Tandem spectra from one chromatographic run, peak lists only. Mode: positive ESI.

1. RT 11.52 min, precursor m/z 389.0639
peaks = {195.0359: 100, 116.9680: 25, 371.0535: 20, 389.0646: 7}

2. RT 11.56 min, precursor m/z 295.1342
peaks = {237.0829: 100, 195.0358: 83, 116.9680: 43, 134.9779: 5, 295.1369: 5}

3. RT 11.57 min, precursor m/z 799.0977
peaks = {411.0458: 100, 217.0178: 51, 605.0741: 32, 799.1062: 17}

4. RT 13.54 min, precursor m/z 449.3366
peaks = {59.0635: 100, 195.0340: 49, 254.9706: 21, 238.9995: 18, 255.0939: 11, 116.9686: 9, 255.1602: 8, 254.0888: 6, 196.0388: 5, 368.3420: 5, 364.1179: 4}

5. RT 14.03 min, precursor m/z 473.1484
peaks = {237.0825: 100, 195.0361: 75, 473.1551: 33, 279.0932: 20, 116.9687: 15, 412.9623: 5, 388.2119: 4}

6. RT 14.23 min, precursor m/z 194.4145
peaks = {116.9676: 100, 88.9373: 11, 135.0445: 8, 114.9558: 7, 134.9767: 6}

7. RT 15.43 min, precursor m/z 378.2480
peaks = {378.2533: 100, 279.0941: 58, 324.2155: 57, 342.2257: 29, 249.1875: 24, 361.2450: 22, 257.9628: 20, 325.2199: 19, 343.2234: 19, 297.0136: 17, 360.2415: 16, 185.1180: 14, 217.0215: 12, 195.0361: 10, 171.1018: 9, 184.1471: 8, 116.9654: 7, 361.1042: 5}

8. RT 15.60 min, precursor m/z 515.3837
peaks = {455.0088: 100, 515.3851: 70, 237.0815: 32, 238.9980: 28, 195.0373: 25, 455.2130: 20, 321.2426: 13, 217.0184: 6}

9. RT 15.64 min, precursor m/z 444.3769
peaks = {444.3824: 100, 427.3081: 51, 59.0631: 37, 315.1746: 37, 250.1769: 37, 427.3755: 20, 185.1167: 11, 351.0834: 11, 151.1010: 6, 195.0322: 5, 347.3200: 4}

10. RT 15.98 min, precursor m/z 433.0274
peaks = {239.0001: 100, 195.0359: 30, 433.0268: 27, 239.0885: 26, 217.0180: 17, 237.0808: 15, 238.0874: 12, 303.0120: 9, 116.9675: 6, 196.0390: 4}

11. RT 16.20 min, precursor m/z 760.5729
peaks = {760.5798: 100, 184.0730: 17, 185.0756: 2, 281.0503: 1}

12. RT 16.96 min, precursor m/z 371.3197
peaks = {195.0357: 100, 116.9684: 46, 329.0068: 28, 310.9948: 19, 59.0631: 18, 268.9482: 13, 371.3242: 6, 353.0443: 6, 354.3752: 6, 184.8554: 5}

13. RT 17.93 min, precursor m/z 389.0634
peaks = {195.0361: 100, 116.9682: 27, 371.0542: 22, 389.0649: 9}

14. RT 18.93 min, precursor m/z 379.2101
peaks = {214.9539: 100, 362.2547: 34, 326.2304: 33, 149.0224: 32, 256.9675: 23, 379.2140: 19, 258.9633: 17, 275.0109: 13, 319.0132: 8, 258.9441: 7, 154.9364: 5, 257.0012: 5, 233.1878: 5, 232.9615: 5, 76.0444: 5, 344.2523: 4}

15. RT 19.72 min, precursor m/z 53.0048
peaks = {53.0050: 100, 53.0262: 20}

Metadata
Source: Homo sapiens
Material: serum
Clinical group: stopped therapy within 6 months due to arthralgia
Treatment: aromatase inhibitor therapy
Time: 3 months
Method: positive mode
Study: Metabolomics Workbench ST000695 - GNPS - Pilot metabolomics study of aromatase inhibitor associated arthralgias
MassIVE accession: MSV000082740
